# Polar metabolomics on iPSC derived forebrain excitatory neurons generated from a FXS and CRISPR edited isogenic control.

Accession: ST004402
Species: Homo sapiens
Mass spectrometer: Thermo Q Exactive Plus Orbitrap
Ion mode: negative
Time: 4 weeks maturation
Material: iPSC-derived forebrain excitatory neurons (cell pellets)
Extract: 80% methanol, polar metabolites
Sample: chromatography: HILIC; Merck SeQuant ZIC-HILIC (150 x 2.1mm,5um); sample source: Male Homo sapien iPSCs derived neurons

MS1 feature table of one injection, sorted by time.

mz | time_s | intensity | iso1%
151.070 | 427 | 3.3e4 | -
127.075 | 427 | 3.1e4 | -
84.019 | 429 | 3.7e4 | -
229.048 | 429 | 3.7e4 | -
90.932 | 430 | 4.9e4 | -
215.068 | 430 | 4.4e4 | -
123.066 | 430 | 4.0e4 | -
235.074 | 430 | 3.7e4 | -
268.925 | 430 | 3.6e4 | -
80.010 | 430 | 3.5e4 | -
74.992 | 432 | 9.5e4 | -
173.957 | 432 | 6.4e4 | -
222.915 | 432 | 5.4e4 | -
240.871 | 432 | 4.8e4 | -
312.012 | 432 | 3.8e4 | -
170.072 | 432 | 3.8e4 | -
144.045 | 432 | 3.7e4 | -
167.107 | 432 | 3.5e4 | -
140.977 | 432 | 3.4e4 | -
120.065 | 432 | 3.1e4 | -
162.959 | 433 | 1.7e5 | -
100.984 | 433 | 8.7e4 | -
140.965 | 433 | 4.2e4 | -
196.935 | 433 | 4.1e4 | -
90.970 | 435 | 2.2e5 | -
94.037 | 435 | 3.5e4 | -
112.050 | 435 | 3.4e4 | -
214.109 | 435 | 3.1e4 | -
228.932 | 436 | 1.0e5 | -
156.942 | 436 | 8.6e4 | -
180.957 | 436 | 7.7e4 | -
92.032 | 436 | 4.0e4 | -
84.044 | 436 | 3.3e4 | -
188.939 | 436 | 3.2e4 | -
287.052 | 438 | 6.5e4 | -
123.901 | 438 | 4.5e4 | -
71.012 | 438 | 4.4e4 | -
246.930 | 438 | 4.1e4 | -
220.007 | 438 | 4.1e4 | -
119.035 | 438 | 3.8e4 | -
136.039 | 438 | 3.4e4 | -
136.032 | 439 | 8.7e4 | -
72.008 | 439 | 3.8e4 | -
262.908 | 440 | 4.4e4 | -
135.038 | 442 | 3.6e4 | -
188.082 | 443 | 3.2e4 | -
257.819 | 444 | 4.8e4 | -
255.822 | 444 | 3.9e4 | -
245.114 | 445 | 6.7e4 | 7
221.997 | 445 | 6.4e4 | -
167.836 | 445 | 6.0e4 | -
134.054 | 445 | 4.0e4 | -
224.013 | 445 | 3.7e4 | -
174.828 | 446 | 6.7e4 | -
190.062 | 446 | 6.7e4 | -
199.804 | 448 | 1.8e5 | -
169.833 | 448 | 1.1e5 | -
119.946 | 448 | 7.7e4 | -
158.054 | 448 | 6.7e4 | -
171.831 | 448 | 6.5e4 | -
167.020 | 448 | 6.2e4 | -
187.073 | 448 | 5.2e4 | -
256.836 | 448 | 4.7e4 | 20
123.038 | 448 | 4.4e4 | -
185.154 | 448 | 4.2e4 | -
187.098 | 448 | 4.0e4 | -
250.085 | 448 | 3.9e4 | -
207.088 | 448 | 3.9e4 | -
168.041 | 448 | 3.9e4 | -
238.085 | 448 | 3.8e4 | -
258.982 | 448 | 3.7e4 | -
155.045 | 448 | 3.5e4 | -
236.799 | 448 | 3.5e4 | -
141.066 | 448 | 3.3e4 | -
126.030 | 448 | 3.3e4 | -
254.836 | 448 | 3.1e4 | -
255.837 | 448 | 3.9e4 | -
294.179 | 449 | 6.7e4 | 8
143.035 | 449 | 6.5e4 | -
182.929 | 449 | 6.4e4 | -
254.882 | 449 | 5.3e4 | -
209.787 | 449 | 4.9e4 | -
94.040 | 449 | 4.9e4 | -
236.105 | 449 | 4.8e4 | -
84.019 | 449 | 4.8e4 | -
252.884 | 449 | 4.8e4 | -
182.056 | 449 | 3.9e4 | -
153.868 | 449 | 3.7e4 | -
189.041 | 449 | 3.7e4 | -
252.838 | 449 | 3.2e4 | -
329.153 | 451 | 4.9e4 | 12
163.039 | 451 | 3.3e4 | -
328.169 | 452 | 2.4e5 | 20
160.841 | 452 | 2.1e5 | -
209.934 | 452 | 2.1e5 | -
163.024 | 452 | 1.7e5 | -
212.883 | 452 | 1.0e5 | -
103.002 | 452 | 7.7e4 | -
417.180 | 452 | 7.4e4 | 26
211.931 | 452 | 6.7e4 | -
283.030 | 452 | 4.4e4 | -
239.003 | 452 | 4.1e4 | -
136.032 | 452 | 3.8e4 | -
224.021 | 452 | 3.5e4 | -
276.932 | 452 | 2.4e5 | -
311.045 | 452 | 3.4e4 | -
311.912 | 454 | 1.3e5 | -
329.923 | 454 | 1.2e5 | -
406.903 | 454 | 1.2e5 | 18
257.925 | 454 | 9.0e4 | -
198.808 | 454 | 8.1e4 | -
178.858 | 454 | 7.8e4 | -
174.860 | 454 | 7.7e4 | -
275.935 | 454 | 7.2e4 | -
259.921 | 454 | 6.3e4 | -
159.905 | 454 | 6.1e4 | -
127.025 | 454 | 5.5e4 | -
182.861 | 454 | 5.3e4 | -
260.998 | 454 | 5.3e4 | -
354.077 | 454 | 4.4e4 | -
365.889 | 454 | 4.3e4 | -
201.801 | 454 | 4.3e4 | -
315.905 | 454 | 4.2e4 | -
262.996 | 454 | 3.8e4 | -
295.051 | 454 | 3.4e4 | -
293.936 | 454 | 3.3e4 | -
283.977 | 454 | 3.2e4 | -
245.043 | 454 | 1.9e5 | 3
336.899 | 454 | 1.7e5 | 25
110.925 | 455 | 1.7e5 | -
140.871 | 455 | 1.2e5 | -
112.922 | 455 | 1.2e5 | -
197.957 | 455 | 1.2e5 | -
110.975 | 455 | 1.2e5 | -
293.055 | 455 | 1.0e5 | -
136.862 | 455 | 9.8e4 | -
200.806 | 455 | 8.9e4 | -
177.859 | 455 | 8.2e4 | -
144.866 | 455 | 7.2e4 | -
126.902 | 455 | 6.7e4 | -
210.842 | 455 | 6.2e4 | -
289.909 | 455 | 5.8e4 | -
277.932 | 455 | 4.9e4 | -
335.902 | 455 | 4.7e4 | -
260.918 | 455 | 4.7e4 | -
154.880 | 455 | 4.2e4 | -
208.845 | 455 | 4.2e4 | -
82.960 | 455 | 4.1e4 | -
254.939 | 455 | 4.0e4 | -
74.961 | 455 | 3.8e4 | -
396.865 | 455 | 3.3e4 | -
259.985 | 455 | 1.4e5 | 9
251.106 | 455 | 5.5e4 | 10
263.979 | 455 | 3.1e4 | -
166.061 | 456 | 2.1e5 | -
364.889 | 456 | 1.8e5 | -
202.038 | 456 | 1.1e5 | -
117.020 | 456 | 9.4e4 | -
140.045 | 456 | 8.3e4 | -
379.083 | 456 | 8.1e4 | -
346.879 | 456 | 6.5e4 | -
295.097 | 456 | 6.2e4 | -
219.088 | 456 | 5.3e4 | -
146.863 | 456 | 5.1e4 | -
179.860 | 456 | 4.8e4 | -
178.072 | 456 | 4.7e4 | -
281.980 | 456 | 4.7e4 | -
176.858 | 456 | 4.6e4 | -
204.036 | 456 | 4.5e4 | -
311.902 | 456 | 4.5e4 | -
155.045 | 456 | 4.2e4 | -
154.915 | 456 | 4.0e4 | -
252.942 | 458 | 1.1e5 | -
264.781 | 458 | 6.3e4 | -
132.039 | 458 | 5.0e4 | -
190.892 | 458 | 5.0e4 | -
199.953 | 458 | 4.8e4 | -
430.836 | 458 | 4.6e4 | -
240.100 | 458 | 4.2e4 | -
442.867 | 458 | 4.2e4 | 19
270.111 | 458 | 3.7e4 | -
286.049 | 458 | 3.6e4 | -
259.095 | 458 | 3.5e4 | -
272.795 | 458 | 3.4e4 | -
370.869 | 458 | 1.4e5 | -
204.825 | 459 | 6.4e4 | -
346.891 | 461 | 1.9e5 | 18
248.054 | 461 | 1.6e5 | -
217.059 | 461 | 4.4e4 | -
348.876 | 461 | 3.2e4 | -
286.880 | 462 | 1.6e5 | -
268.914 | 462 | 3.5e4 | -
130.929 | 464 | 1.1e5 | -
180.859 | 464 | 1.0e5 | -
172.051 | 464 | 6.9e4 | -
220.083 | 464 | 6.2e4 | -
170.828 | 464 | 4.8e4 | -
371.869 | 464 | 4.7e4 | -
149.035 | 464 | 4.6e4 | -
122.054 | 464 | 3.7e4 | -
